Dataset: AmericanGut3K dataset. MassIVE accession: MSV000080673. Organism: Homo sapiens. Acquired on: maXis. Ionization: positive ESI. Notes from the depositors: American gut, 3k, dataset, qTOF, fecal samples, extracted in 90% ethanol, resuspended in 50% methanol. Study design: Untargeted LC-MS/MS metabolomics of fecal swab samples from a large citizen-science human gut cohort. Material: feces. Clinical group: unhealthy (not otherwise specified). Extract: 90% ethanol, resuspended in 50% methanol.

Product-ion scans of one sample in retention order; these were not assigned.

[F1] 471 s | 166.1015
mass=85.0484;height=0.051 / mass=121.0928;height=0.070 / mass=124.0867;height=1.000 / mass=125.0894;height=0.058 / mass=125.1033;height=0.051 / mass=142.9673;height=0.049 / mass=148.0883;height=0.208

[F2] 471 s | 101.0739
mass=100.0755;height=0.353 / mass=101.0234;height=0.136 / mass=101.0703;height=1.000

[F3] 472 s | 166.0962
mass=84.0578;height=0.043 / mass=107.0687;height=0.048 / mass=122.0559;height=0.046 / mass=124.0853;height=0.758 / mass=125.0716;height=0.078 / mass=149.0239;height=0.033 / mass=166.0972;height=1.000

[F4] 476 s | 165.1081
mass=124.0879;height=1.000 / mass=124.1428;height=0.038 / mass=124.9543;height=0.058 / mass=125.0715;height=0.098 / mass=137.0032;height=0.053 / mass=148.0882;height=0.100

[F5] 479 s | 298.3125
mass=81.0712;height=0.080 / mass=83.0874;height=0.057 / mass=84.0801;height=0.048 / mass=85.1011;height=0.036 / mass=117.0919;height=0.048 / mass=129.0500;height=0.061 / mass=200.8534;height=0.059 / mass=242.2879;height=0.046 / mass=256.1455;height=0.048 / mass=256.2617;height=0.969 / mass=257.2647;height=0.260 / mass=284.0387;height=0.055 / mass=296.2924;height=0.076 / mass=298.3104;height=1.000

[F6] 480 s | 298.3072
mass=127.1087;height=0.179 / mass=141.1229;height=0.157 / mass=165.1609;height=0.164 / mass=204.1970;height=0.278 / mass=207.0112;height=0.143 / mass=237.0256;height=0.214 / mass=239.0858;height=0.171 / mass=256.2626;height=1.000 / mass=257.2654;height=0.250 / mass=258.2629;height=0.293 / mass=261.2352;height=0.179 / mass=264.2962;height=0.207 / mass=283.1790;height=0.357 / mass=284.0174;height=0.129 / mass=285.2550;height=0.136 / mass=296.2947;height=0.314

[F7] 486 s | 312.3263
mass=88.0748;height=0.112 / mass=109.1004;height=0.042 / mass=149.0987;height=0.057 / mass=153.1326;height=0.032 / mass=155.1124;height=0.065 / mass=175.1201;height=0.040 / mass=184.9156;height=0.057 / mass=186.0807;height=0.057 / mass=204.1073;height=0.055 / mass=209.1852;height=0.057 / mass=228.1502;height=0.050 / mass=237.1196;height=0.044 / mass=270.2862;height=0.063 / mass=279.2396;height=0.069 / mass=295.1987;height=0.050 / mass=296.1734;height=0.036 / mass=303.2817;height=0.057 / mass=308.9048;height=0.048 / mass=310.2251;height=0.040 / mass=312.3278;height=1.000

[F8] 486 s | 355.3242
mass=75.0300;height=0.115 / mass=77.0061;height=0.266 / mass=85.0469;height=0.061 / mass=97.0959;height=0.087 / mass=101.0481;height=0.170 / mass=116.0529;height=0.074 / mass=117.0717;height=0.199 / mass=118.0704;height=0.106 / mass=131.0906;height=0.144 / mass=147.0836;height=0.144 / mass=148.0842;height=0.087 / mass=159.0447;height=0.070 / mass=163.1375;height=0.090 / mass=188.0380;height=0.067 / mass=216.1823;height=0.067 / mass=289.2550;height=0.067 / mass=293.1351;height=0.090 / mass=300.7756;height=0.067 / mass=313.2915;height=0.250 / mass=313.3201;height=0.147 / mass=313.7944;height=0.061 / mass=314.3036;height=0.179 / mass=331.2999;height=1.000 / mass=332.3083;height=0.215 / mass=333.2953;height=0.074 / mass=350.3215;height=0.067 / mass=353.1989;height=0.080 / mass=355.3268;height=0.263

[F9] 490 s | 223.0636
mass=109.1005;height=0.191 / mass=130.9432;height=0.140 / mass=133.0145;height=0.250 / mass=137.9693;height=0.397 / mass=151.0243;height=0.154 / mass=155.9730;height=0.184 / mass=170.9407;height=0.162 / mass=177.9571;height=0.162 / mass=180.8724;height=0.169 / mass=182.9541;height=0.132 / mass=197.9838;height=0.250 / mass=200.9705;height=0.427 / mass=207.0313;height=1.000 / mass=208.0320;height=0.184 / mass=209.0119;height=0.706 / mass=223.0674;height=0.515

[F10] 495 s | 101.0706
mass=93.8489;height=0.062 / mass=101.0711;height=1.000

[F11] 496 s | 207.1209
mass=83.0615;height=0.277 / mass=96.0426;height=0.185 / mass=148.0883;height=0.185 / mass=148.1187;height=0.252 / mass=150.0308;height=0.193 / mass=150.0648;height=0.992 / mass=165.1125;height=1.000 / mass=166.0969;height=0.177 / mass=167.0988;height=0.294

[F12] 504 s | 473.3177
mass=87.0454;height=0.062 / mass=120.9983;height=0.050 / mass=142.0760;height=0.057 / mass=171.0127;height=0.089 / mass=175.1207;height=0.055 / mass=190.0879;height=0.050 / mass=213.0990;height=0.062 / mass=224.0506;height=0.047 / mass=235.1790;height=0.077 / mass=246.8938;height=0.074 / mass=249.0690;height=0.496 / mass=305.1335;height=0.461 / mass=306.1308;height=0.045 / mass=307.1430;height=0.084 / mass=355.2478;height=0.057 / mass=361.1937;height=1.000 / mass=362.2020;height=0.124 / mass=381.3097;height=0.050 / mass=408.2613;height=0.072 / mass=417.2534;height=0.226 / mass=417.3698;height=0.062 / mass=418.2621;height=0.315 / mass=435.3904;height=0.052 / mass=457.2841;height=0.050 / mass=470.3541;height=0.040 / mass=471.3302;height=0.509 / mass=473.3134;height=0.523

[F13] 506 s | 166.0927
mass=83.0579;height=0.036 / mass=84.0471;height=0.046 / mass=85.0437;height=0.047 / mass=124.0874;height=0.888 / mass=125.0694;height=0.024 / mass=125.0866;height=0.061 / mass=149.0807;height=0.024 / mass=150.0623;height=0.026 / mass=166.0960;height=1.000

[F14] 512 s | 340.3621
mass=81.0734;height=0.098 / mass=85.0902;height=0.098 / mass=88.0740;height=0.095 / mass=95.0856;height=0.098 / mass=97.1025;height=0.067 / mass=99.0783;height=0.073 / mass=114.0946;height=0.073 / mass=124.1163;height=0.092 / mass=153.1574;height=0.116 / mass=163.1455;height=0.070 / mass=199.1885;height=0.067 / mass=208.2168;height=0.083 / mass=209.1913;height=0.067 / mass=212.1982;height=0.095 / mass=225.2265;height=0.092 / mass=226.2055;height=0.095 / mass=240.1942;height=0.058 / mass=251.2306;height=0.055 / mass=254.2820;height=0.092 / mass=255.2506;height=0.076 / mass=283.1204;height=0.058 / mass=284.3026;height=0.104 / mass=296.3317;height=0.076 / mass=301.1490;height=0.086 / mass=303.3025;height=0.061 / mass=321.3166;height=0.171 / mass=328.8069;height=0.076 / mass=338.3432;height=1.000

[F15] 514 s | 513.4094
mass=88.0481;height=0.067 / mass=99.0792;height=0.086 / mass=117.0892;height=0.161 / mass=146.1111;height=0.105 / mass=162.0746;height=0.091 / mass=180.0418;height=0.072 / mass=190.9049;height=0.059 / mass=208.1269;height=0.062 / mass=236.1095;height=0.048 / mass=244.1693;height=0.177 / mass=249.2054;height=0.086 / mass=260.1793;height=0.046 / mass=266.9511;height=0.080 / mass=267.1674;height=0.054 / mass=283.2704;height=0.059 / mass=298.2638;height=0.043 / mass=411.3065;height=0.043 / mass=465.3848;height=0.062 / mass=474.2956;height=0.099 / mass=507.6872;height=0.051 / mass=511.1625;height=0.046 / mass=511.3787;height=0.091 / mass=511.4172;height=0.048 / mass=511.5259;height=0.096 / mass=513.4130;height=1.000

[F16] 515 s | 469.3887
mass=84.0811;height=0.089 / mass=112.1197;height=0.075 / mass=126.9513;height=0.070 / mass=259.0909;height=0.054 / mass=275.2288;height=0.064 / mass=302.8251;height=0.062 / mass=360.7947;height=0.062 / mass=368.1626;height=0.059 / mass=409.3827;height=0.054 / mass=422.3430;height=0.067 / mass=466.2640;height=0.091 / mass=467.2173;height=0.059 / mass=467.3124;height=0.089 / mass=467.4077;height=0.070 / mass=467.5461;height=0.059 / mass=469.3854;height=1.000

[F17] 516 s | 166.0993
mass=84.0687;height=0.060 / mass=85.0452;height=0.052 / mass=107.0636;height=0.027 / mass=124.0866;height=0.525 / mass=125.0722;height=0.070 / mass=166.0985;height=1.000

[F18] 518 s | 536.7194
mass=117.0898;height=0.453 / mass=118.0914;height=0.082 / mass=140.9662;height=0.070 / mass=175.1365;height=0.099 / mass=196.9753;height=0.096 / mass=233.1727;height=0.085 / mass=234.1880;height=0.108 / mass=254.2469;height=0.096 / mass=264.2647;height=0.096 / mass=268.9893;height=0.114 / mass=281.3004;height=0.067 / mass=282.2791;height=1.000 / mass=283.1836;height=0.079 / mass=292.8858;height=0.123 / mass=299.3080;height=0.292 / mass=300.3105;height=0.079 / mass=307.1100;height=0.117 / mass=315.2967;height=0.067 / mass=331.2066;height=0.120 / mass=331.2369;height=0.061 / mass=355.0694;height=0.085 / mass=371.1000;height=0.070 / mass=373.0910;height=0.061 / mass=405.1737;height=0.082 / mass=465.3539;height=0.079 / mass=476.3703;height=0.058 / mass=499.4404;height=0.120 / mass=517.4490;height=0.099

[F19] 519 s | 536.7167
mass=88.0465;height=0.087 / mass=101.0457;height=0.110 / mass=115.0760;height=0.087 / mass=117.0895;height=0.345 / mass=157.1004;height=0.187 / mass=175.1328;height=0.119 / mass=186.1229;height=0.081 / mass=194.1489;height=0.106 / mass=202.0782;height=0.071 / mass=223.0440;height=0.074 / mass=233.1726;height=0.077 / mass=255.1499;height=0.097 / mass=256.1605;height=0.123 / mass=273.1919;height=0.129 / mass=281.3058;height=0.155 / mass=282.2779;height=1.000 / mass=283.2806;height=0.252 / mass=291.2179;height=0.187 / mass=299.0330;height=0.094 / mass=299.0706;height=0.087 / mass=299.3010;height=0.116 / mass=343.1331;height=0.094 / mass=371.0867;height=0.097 / mass=371.2359;height=0.139 / mass=373.0846;height=0.074 / mass=412.2548;height=0.081 / mass=530.8135;height=0.110 / mass=533.4023;height=0.074

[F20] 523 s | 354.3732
mass=96.0877;height=0.094 / mass=128.1091;height=0.094 / mass=147.1064;height=0.063 / mass=149.0983;height=0.066 / mass=155.1790;height=0.085 / mass=210.1451;height=0.066 / mass=219.1724;height=0.066 / mass=227.1283;height=0.063 / mass=266.2733;height=0.053 / mass=284.2936;height=0.170 / mass=286.0072;height=0.116 / mass=288.0051;height=0.063 / mass=310.3117;height=0.094 / mass=313.3262;height=0.063 / mass=321.2157;height=0.050 / mass=324.0017;height=0.069 / mass=331.8172;height=0.053 / mass=338.3328;height=0.066 / mass=354.3685;height=1.000

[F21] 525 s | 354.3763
mass=130.1180;height=0.083 / mass=144.0253;height=0.073 / mass=169.0610;height=0.080 / mass=212.0417;height=0.076 / mass=230.1429;height=0.067 / mass=247.9606;height=0.101 / mass=255.1217;height=0.055 / mass=272.1669;height=0.052 / mass=284.2942;height=0.202 / mass=313.3106;height=0.067 / mass=321.3150;height=0.055 / mass=336.1355;height=0.080 / mass=340.8292;height=0.092 / mass=352.3626;height=0.064 / mass=354.3716;height=1.000

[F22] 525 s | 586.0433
mass=115.0739;height=0.069 / mass=125.9911;height=0.128 / mass=148.0471;height=0.059 / mass=204.9695;height=0.052 / mass=212.9215;height=0.090 / mass=225.9366;height=0.050 / mass=227.9254;height=0.064 / mass=245.9305;height=0.121 / mass=246.9206;height=0.052 / mass=270.9333;height=0.052 / mass=286.2016;height=0.061 / mass=309.9504;height=0.061 / mass=318.6757;height=0.052 / mass=326.2610;height=0.085 / mass=334.9387;height=0.066 / mass=364.1386;height=0.050 / mass=393.9641;height=0.099 / mass=413.9713;height=0.208 / mass=455.9977;height=0.052 / mass=476.0141;height=0.076 / mass=491.3148;height=0.106 / mass=503.0391;height=0.057 / mass=558.0196;height=0.548 / mass=559.0285;height=0.071 / mass=560.0198;height=0.061 / mass=582.8815;height=0.059 / mass=583.3702;height=0.113 / mass=586.0472;height=1.000

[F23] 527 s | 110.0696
mass=83.0585;height=0.043 / mass=106.0160;height=0.055 / mass=110.0711;height=1.000

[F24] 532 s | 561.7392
mass=97.0657;height=0.115 / mass=100.1094;height=0.105 / mass=117.0882;height=0.098 / mass=157.1015;height=0.108 / mass=175.1344;height=0.121 / mass=215.1504;height=0.141 / mass=233.1788;height=0.151 / mass=245.1693;height=0.105 / mass=267.8508;height=0.108 / mass=271.2760;height=0.098 / mass=273.1830;height=0.177 / mass=274.1938;height=0.115 / mass=281.2935;height=0.151 / mass=282.2771;height=0.610 / mass=294.1416;height=0.115 / mass=302.2039;height=0.102 / mass=309.3227;height=0.184 / mass=310.2719;height=0.118 / mass=310.3147;height=0.174 / mass=322.2063;height=0.134 / mass=327.3348;height=0.180 / mass=351.2095;height=0.108 / mass=358.0298;height=0.125 / mass=380.9198;height=0.187 / mass=438.8029;height=0.121 / mass=503.2641;height=0.108 / mass=559.3783;height=1.000 / mass=559.5029;height=0.164

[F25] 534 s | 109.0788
mass=108.0476;height=0.051 / mass=108.0773;height=0.130 / mass=109.0760;height=1.000

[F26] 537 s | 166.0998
mass=83.0589;height=0.017 / mass=84.0447;height=0.037 / mass=84.0615;height=0.018 / mass=111.0884;height=0.026 / mass=121.0812;height=0.016 / mass=123.0917;height=0.015 / mass=124.0870;height=0.829 / mass=125.0778;height=0.061 / mass=137.0961;height=0.017 / mass=138.1004;height=0.026 / mass=148.0845;height=0.031 / mass=149.0722;height=0.024 / mass=150.0641;height=0.042 / mass=166.0981;height=1.000

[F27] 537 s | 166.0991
mass=84.0431;height=0.034 / mass=84.0627;height=0.024 / mass=97.0602;height=0.031 / mass=110.8864;height=0.032 / mass=123.0916;height=0.026 / mass=123.1163;height=0.021 / mass=124.0871;height=0.928 / mass=124.1146;height=0.051 / mass=125.0853;height=0.043 / mass=148.0789;height=0.023 / mass=149.0730;height=0.060 / mass=150.0668;height=0.032 / mass=166.0977;height=1.000

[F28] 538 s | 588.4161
mass=81.0305;height=0.103 / mass=99.0504;height=0.172 / mass=101.0617;height=0.110 / mass=111.9811;height=0.139 / mass=137.1056;height=0.125 / mass=152.0496;height=0.135 / mass=157.0998;height=0.103 / mass=164.0963;height=0.125 / mass=179.0313;height=0.135 / mass=184.0775;height=0.106 / mass=186.1238;height=0.125 / mass=188.0069;height=0.103 / mass=204.1542;height=0.125 / mass=215.1454;height=0.117 / mass=233.1727;height=0.139 / mass=247.1593;height=0.117 / mass=309.9474;height=0.157 / mass=321.2390;height=0.125 / mass=358.2500;height=0.121 / mass=389.2743;height=0.114 / mass=393.9782;height=0.114 / mass=450.4768;height=0.110 / mass=455.9763;height=0.121 / mass=558.0099;height=0.583 / mass=559.0205;height=0.117 / mass=572.5154;height=0.139 / mass=585.4827;height=0.161 / mass=586.0499;height=1.000

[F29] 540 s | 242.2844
mass=85.1006;height=0.102 / mass=200.0936;height=0.029 / mass=201.0920;height=0.036 / mass=213.1106;height=0.038 / mass=214.1034;height=0.024 / mass=242.2858;height=1.000

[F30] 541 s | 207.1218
mass=84.0473;height=0.054 / mass=105.0706;height=0.071 / mass=114.0275;height=0.066 / mass=124.0859;height=0.094 / mass=125.0570;height=0.056 / mass=125.0900;height=0.039 / mass=148.0871;height=0.263 / mass=150.0674;height=0.043 / mass=150.0875;height=0.056 / mass=151.0837;height=0.036 / mass=165.1147;height=0.486 / mass=166.0990;height=0.238 / mass=167.1071;height=0.077 / mass=207.1242;height=1.000
